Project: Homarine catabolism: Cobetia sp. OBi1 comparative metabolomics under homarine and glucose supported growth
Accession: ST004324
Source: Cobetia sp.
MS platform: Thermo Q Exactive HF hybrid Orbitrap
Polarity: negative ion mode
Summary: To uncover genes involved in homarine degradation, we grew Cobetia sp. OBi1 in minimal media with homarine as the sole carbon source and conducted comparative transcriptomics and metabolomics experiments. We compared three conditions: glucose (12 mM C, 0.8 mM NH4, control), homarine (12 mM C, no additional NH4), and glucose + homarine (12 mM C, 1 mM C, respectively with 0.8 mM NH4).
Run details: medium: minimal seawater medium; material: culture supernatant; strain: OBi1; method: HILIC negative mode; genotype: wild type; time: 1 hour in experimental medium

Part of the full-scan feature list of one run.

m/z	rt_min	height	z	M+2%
125.071	19.23	5.2e4	-	-
160.070	19.24	6.1e4	-	-
80.024	19.26	7.1e4	-	-
194.057	19.26	7.0e4	-	-
143.045	19.26	6.0e4	-	-
248.080	19.26	5.1e4	-	-
114.935	19.31	6.5e4	-	-
92.013	19.31	5.0e4	-	-
204.913	19.32	9.1e4	-	-
223.074	19.32	6.8e4	-	-
82.960	19.34	7.2e4	-	-
200.912	19.36	6.0e4	-	-
227.600	19.37	8.7e4	-	-
119.035	19.37	7.0e4	-	-
108.032	19.37	6.7e4	-	-
212.018	19.37	6.4e4	-	-
110.037	19.37	6.3e4	-	-
283.630	19.37	5.7e4	-	-
76.987	19.39	2.8e5	-	-
139.051	19.39	2.3e5	-	-
110.024	19.39	1.4e5	-	-
107.037	19.39	1.1e5	-	-
137.054	19.39	9.4e4	-	-
93.019	19.39	9.2e4	-	-
197.083	19.39	8.5e4	-	-
176.065	19.39	7.0e4	-	-
151.070	19.39	6.2e4	-	-
147.056	19.39	5.8e4	-	-
237.125	19.39	5.5e4	-	-
227.597	19.40	1.0e5	-	-
121.044	19.40	6.2e4	-	-
115.003	19.40	5.4e4	-	-
61.036	19.42	1.1e5	-	-
152.035	19.42	8.7e4	-	-
325.185	19.42	8.4e4	-	-
143.071	19.42	7.1e4	-	-
238.889	19.42	5.7e4	-	-
182.047	19.42	5.6e4	-	-
414.846	19.42	5.5e4	-	-
178.073	19.42	5.3e4	-	-
123.435	19.42	5.0e4	-	-
160.070	19.43	5.9e4	-	-
117.020	19.45	1.7e5	-	-
93.045	19.45	8.9e4	-	-
123.030	19.45	8.3e4	-	-
211.282	19.45	7.7e4	-	-
234.100	19.45	7.2e4	-	-
170.047	19.45	6.6e4	-	-
119.044	19.45	5.8e4	-	-
117.928	19.45	5.3e4	-	-
93.028	19.47	7.3e4	-	-
148.113	19.47	7.2e4	-	-
189.042	19.47	6.1e4	-	-
112.003	19.47	5.9e4	-	-
139.014	19.47	5.4e4	-	-
293.177	19.47	5.2e4	-	-
123.480	19.48	5.0e4	-	-
182.057	19.50	1.2e5	-	-
99.055	19.50	8.4e4	-	-
108.044	19.50	6.8e4	-	-
215.069	19.50	6.6e4	-	-
206.068	19.50	6.0e4	-	-
242.105	19.51	9.5e4	-	-
230.069	19.51	9.5e4	-	-
125.071	19.51	6.5e4	-	-
132.039	19.51	6.2e4	-	-
173.957	19.51	4.9e4	-	-
156.041	19.53	1.0e5	-	-
68.024	19.53	6.4e4	-	-
137.072	19.53	5.5e4	-	-
185.011	19.56	5.9e4	-	-
198.023	19.59	6.1e4	-	-
158.016	19.61	8.3e4	-	-
354.880	19.61	7.5e4	-	-
159.011	19.61	6.2e4	-	-
221.155	19.61	5.8e4	-	-
107.037	19.62	1.0e5	-	-
182.047	19.62	6.4e4	-	-
194.906	19.62	6.0e4	-	-
200.997	19.66	1.2e5	-	-
194.952	19.66	7.2e4	-	-
61.004	19.67	7.0e4	-	-
82.960	19.67	6.7e4	-	-
103.039	19.67	6.3e4	-	-
178.934	19.67	6.0e4	-	-
138.940	19.67	6.0e4	-	-
299.067	19.67	5.7e4	-	-
310.878	19.67	5.6e4	-	-
170.047	19.69	7.9e4	-	-
163.070	19.69	5.7e4	-	-
164.939	19.69	5.2e4	-	-
76.987	19.70	2.3e5	-	-
76.003	19.70	2.3e5	-	-
115.014	19.70	1.1e5	-	-
97.003	19.70	9.1e4	-	-
237.125	19.70	6.2e4	-	-
181.073	19.70	5.1e4	-	-
94.004	19.72	2.3e5	-	-
117.019	19.72	1.8e5	-	-
155.036	19.72	1.3e5	-	-
137.054	19.72	1.0e5	-	-
244.906	19.72	8.6e4	-	-
136.015	19.72	8.4e4	-	-
255.100	19.72	7.2e4	-	-
206.068	19.72	6.4e4	-	-
314.887	19.75	1.0e5	-	-
325.185	19.75	8.9e4	-	-
227.599	19.75	7.1e4	-	-
288.888	19.75	5.9e4	-	-
135.039	19.77	7.6e4	-	-
178.073	19.77	6.1e4	-	-
108.045	19.77	6.1e4	-	-
174.042	19.77	5.6e4	-	-
227.058	19.78	1.2e5	-	-
115.039	19.80	1.9e5	-	-
141.001	19.81	1.7e5	-	-
107.037	19.81	7.8e4	-	-
112.003	19.81	5.4e4	-	-
93.028	19.81	5.0e4	-	-
101.023	19.83	1.5e5	-	-
284.268	19.83	6.7e4	-	-
293.177	19.83	6.3e4	-	-
139.062	19.83	6.1e4	-	-
176.065	19.84	6.4e4	-	-
136.948	19.88	6.0e4	-	-
137.071	19.88	5.4e4	-	-
164.939	19.88	4.9e4	-	-
117.020	19.89	1.8e5	-	-
143.107	19.89	1.7e5	-	-
61.009	19.89	8.3e4	-	-
189.042	19.89	8.1e4	-	-
215.069	19.89	7.0e4	-	-
112.051	19.89	6.8e4	-	-
112.014	19.89	6.0e4	-	-
162.078	19.91	1.4e5	-	-
124.014	19.91	5.4e4	-	-
185.047	19.92	1.1e5	-	-
170.047	19.92	7.7e4	-	-
108.045	19.92	6.7e4	-	-
218.105	19.92	6.6e4	-	-
259.096	19.92	6.6e4	-	-
197.083	19.92	6.4e4	-	-
229.073	19.92	5.5e4	-	-
61.003	19.94	1.1e5	-	-
155.036	19.94	1.1e5	-	-
117.020	19.96	1.5e5	-	-
126.019	19.96	8.8e4	-	-
239.105	19.96	8.5e4	-	-
188.094	19.96	8.2e4	-	-
127.014	19.96	8.0e4	-	-
118.004	19.96	6.9e4	-	-
131.043	19.96	5.2e4	-	-
84.044	19.96	4.9e4	-	-
146.024	19.97	7.3e4	-	-
354.879	19.97	6.7e4	-	-
61.017	19.97	6.5e4	-	-
96.984	19.97	5.3e4	-	-
185.010	19.99	6.0e4	-	-
101.060	20.00	1.9e5	-	-
209.068	20.00	6.0e4	-	-
143.071	20.00	5.1e4	-	-
182.057	20.02	1.0e5	-	-
212.873	20.02	8.4e4	-	-
267.101	20.02	6.5e4	-	-
109.003	20.02	6.2e4	-	-
76.990	20.02	5.9e4	-	-
123.479	20.02	5.7e4	-	-
310.878	20.02	5.4e4	-	-
165.041	20.03	9.4e4	-	-
61.027	20.03	8.0e4	-	-
224.930	20.03	6.3e4	-	-
192.089	20.03	5.9e4	-	-
137.071	20.03	5.0e4	-	-
227.596	20.05	8.1e4	-	-
83.032	20.05	5.9e4	-	-
114.935	20.05	5.1e4	-	-
136.014	20.07	7.7e4	-	-
96.044	20.07	7.7e4	-	-
96.019	20.07	6.2e4	-	-
85.003	20.07	6.1e4	-	-
234.100	20.10	6.8e4	-	-
164.057	20.10	6.4e4	-	-
158.055	20.11	6.9e4	-	-
293.177	20.11	5.9e4	-	-
154.025	20.11	5.2e4	-	-
137.035	20.13	4.4e5	-	-
172.062	20.13	3.8e5	-	-
139.051	20.13	2.5e5	-	-
205.073	20.13	2.2e5	-	-
94.004	20.13	2.1e5	-	-
117.020	20.13	1.9e5	-	-
147.031	20.13	1.7e5	-	-
199.062	20.13	1.6e5	-	-
132.020	20.13	1.6e5	-	-
232.084	20.13	1.6e5	-	-
104.024	20.13	1.6e5	-	-
230.105	20.13	1.6e5	-	-
155.036	20.13	1.5e5	-	-
215.094	20.13	1.2e5	-	-
226.074	20.13	1.1e5	-	-
119.035	20.13	1.1e5	-	-
153.030	20.13	1.0e5	-	-
244.084	20.13	1.0e5	-	-
155.046	20.13	1.0e5	-	-
108.032	20.13	1.0e5	-	-
257.116	20.13	9.8e4	-	-
182.047	20.13	9.4e4	-	-
168.077	20.13	9.2e4	-	-
80.024	20.13	8.9e4	-	-
246.100	20.13	8.5e4	-	-
218.105	20.13	8.5e4	-	-
224.094	20.13	8.4e4	-	-
230.068	20.13	8.2e4	-	-
192.078	20.13	8.1e4	-	-
170.047	20.13	8.0e4	-	-
180.041	20.13	8.0e4	-	-
217.084	20.13	7.4e4	-	-
163.051	20.13	7.3e4	-	-
269.116	20.13	7.0e4	-	-
186.067	20.13	6.8e4	-	-
92.013	20.13	6.8e4	-	-
124.059	20.13	6.4e4	-	-
194.057	20.13	6.4e4	-	-
221.068	20.13	6.0e4	-	-
174.042	20.13	5.4e4	-	-
244.906	20.14	7.3e4	-	-
178.934	20.14	7.0e4	-	-
134.055	20.14	6.7e4	-	-
206.163	20.16	6.5e4	-	-
354.879	20.26	6.1e4	-	-
61.027	20.29	7.4e4	-	-
119.044	20.29	5.9e4	-	-
83.032	20.29	5.5e4	-	-
123.479	20.30	5.1e4	-	-
212.132	20.30	5.0e4	-	-
227.598	20.32	8.9e4	-	-
238.889	20.32	8.2e4	-	-
164.057	20.32	7.7e4	-	-
125.071	20.32	7.4e4	-	-
151.070	20.32	6.1e4	-	-
96.019	20.32	5.5e4	-	-
259.096	20.32	5.3e4	-	-
99.055	20.35	6.9e4	-	-
93.019	20.35	5.9e4	-	-
107.037	20.37	1.3e5	-	-
237.125	20.37	6.1e4	-	-
199.170	20.38	6.8e4	-	-
242.105	20.40	8.1e4	-	-
122.071	20.40	7.2e4	-	-
137.071	20.40	5.9e4	-	-
223.074	20.41	8.0e4	-	-
84.044	20.41	5.5e4	-	-
176.065	20.41	5.4e4	-	-
92.013	20.41	5.2e4	-	-
123.038	20.43	8.0e4	-	-
170.047	20.43	6.4e4	-	-
299.067	20.43	5.9e4	-	-
346.878	20.43	5.0e4	-	-
165.019	20.46	7.8e4	-	-
93.028	20.46	5.8e4	-	-
158.047	20.48	1.6e5	-	-
124.040	20.48	7.1e4	-	-
240.089	20.48	7.1e4	-	-
188.046	20.48	6.5e4	-	-
206.068	20.48	6.5e4	-	-
221.068	20.48	6.3e4	-	-
257.116	20.48	6.2e4	-	-
108.032	20.48	5.6e4	-	-
109.003	20.49	6.9e4	-	-
103.039	20.52	6.5e4	-	-
116.959	20.52	6.0e4	-	-
148.112	20.52	5.5e4	-	-
85.003	20.52	5.3e4	-	-
157.087	20.52	5.0e4	-	-
215.094	20.54	9.5e4	-	-
96.044	20.54	7.1e4	-	-
158.055	20.54	6.8e4	-	-
158.934	20.54	4.9e4	-	-
100.985	20.56	3.9e5	-	-
96.984	20.56	7.7e4	-	-
112.014	20.56	6.1e4	-	-
312.903	20.56	5.6e4	-	-
112.985	20.56	4.9e4	-	-
113.023	20.57	7.4e4	-	-
188.954	20.57	6.5e4	-	-
220.084	20.59	1.3e5	-	-
229.085	20.59	1.1e5	-	-
239.105	20.59	1.1e5	-	-
230.069	20.59	1.0e5	-	-
152.035	20.59	9.0e4	-	-
178.073	20.59	8.1e4	-	-
267.101	20.59	7.9e4	-	-
160.070	20.59	7.9e4	-	-
180.041	20.59	7.3e4	-	-
231.100	20.59	6.9e4	-	-
96.019	20.59	6.9e4	-	-
282.112	20.59	6.6e4	-	-
139.062	20.59	6.4e4	-	-
143.071	20.59	6.1e4	-	-
154.025	20.59	5.1e4	-	-
214.081	20.60	2.0e5	-	-
108.045	20.60	7.8e4	-	-
182.047	20.60	7.6e4	-	-
135.039	20.60	7.5e4	-	-
244.906	20.60	6.8e4	-	-
108.027	20.60	5.0e4	-	-
190.081	20.60	4.9e4	-	-
157.011	20.63	1.2e5	-	-
153.066	20.63	5.5e4	-	-
146.024	20.63	5.5e4	-	-
85.003	20.63	5.2e4	-	-
115.076	20.67	2.4e5	-	-
181.073	20.67	7.0e4	-	-
112.003	20.67	6.4e4	-	-
314.887	20.68	8.1e4	-	-
111.936	20.68	5.7e4	-	-
346.878	20.70	6.5e4	-	-
293.177	20.73	6.3e4	-	-
251.106	20.73	5.0e4	-	-
192.089	20.75	5.1e4	-	-
126.019	20.76	8.2e4	-	-
61.017	20.76	7.7e4	-	-
61.027	20.76	7.1e4	-	-
96.019	20.76	5.0e4	-	-
294.904	20.78	8.3e4	-	-
114.935	20.81	6.2e4	-	-
120.971	20.84	1.8e5	-	-
188.058	20.86	2.4e5	-	-
115.029	20.86	1.3e5	-	-
131.044	20.86	8.7e4	-	-
188.094	20.86	8.6e4	-	-
125.071	20.86	8.0e4	-	-
132.039	20.86	7.9e4	-	-
267.101	20.86	6.8e4	-	-
93.028	20.86	6.6e4	-	-
159.011	20.86	6.4e4	-	-
93.020	20.86	6.4e4	-	-
108.032	20.86	6.4e4	-	-
176.065	20.86	6.3e4	-	-
139.062	20.86	6.2e4	-	-
185.011	20.86	6.1e4	-	-
158.055	20.86	6.0e4	-	-
61.036	20.87	7.8e4	-	-
354.880	20.89	5.5e4	-	-
209.068	20.90	6.7e4	-	-
124.040	20.90	6.5e4	-	-
109.003	20.90	6.1e4	-	-
239.088	20.90	5.9e4	-	-
215.069	20.90	5.7e4	-	-
140.034	20.90	5.5e4	-	-
172.917	20.90	5.0e4	-	-
111.937	20.92	7.2e4	-	-
124.059	20.92	5.0e4	-	-
118.941	20.95	7.7e4	-	-
112.051	20.95	6.1e4	-	-
227.594	20.97	6.2e4	-	-
293.177	20.97	5.8e4	-	-
142.040	20.98	1.3e5	-	-
226.074	20.98	1.3e5	-	-
230.069	20.98	1.0e5	-	-
244.084	20.98	8.8e4	-	-
131.044	20.98	6.9e4	-	-
151.070	20.98	6.4e4	-	-
215.057	20.98	5.8e4	-	-
252.101	20.98	5.4e4	-	-
186.067	20.98	5.2e4	-	-
96.032	21.00	5.8e4	-	-
153.066	21.00	5.5e4	-	-
119.048	21.00	5.4e4	-	-
227.105	21.00	5.4e4	-	-
76.987	21.01	3.4e5	-	-
94.004	21.01	2.5e5	-	-
115.014	21.01	1.6e5	-	-
61.003	21.01	1.0e5	-	-
170.047	21.01	8.4e4	-	-
112.003	21.01	8.0e4	-	-
148.113	21.01	6.5e4	-	-
152.082	21.01	6.5e4	-	-
66.017	21.01	6.1e4	-	-
267.101	21.01	5.5e4	-	-
257.116	21.01	5.2e4	-	-
125.071	21.01	5.1e4	-	-
117.928	21.03	6.3e4	-	-
115.003	21.03	6.3e4	-	-
201.089	21.03	5.7e4	-	-
85.003	21.03	5.6e4	-	-
144.020	21.05	5.1e4	-	-
237.125	21.08	5.2e4	-	-
157.011	21.09	1.2e5	-	-
61.027	21.09	8.1e4	-	-
284.268	21.09	6.9e4	-	-
157.909	21.09	5.2e4	-	-
61.009	21.11	6.7e4	-	-
112.014	21.14	7.3e4	-	-
296.884	21.14	5.8e4	-	-
82.960	21.17	8.8e4	-	-
158.908	21.17	7.6e4	-	-
185.010	21.17	6.4e4	-	-
160.909	21.19	6.6e4	-	-
61.027	21.20	7.1e4	-	-
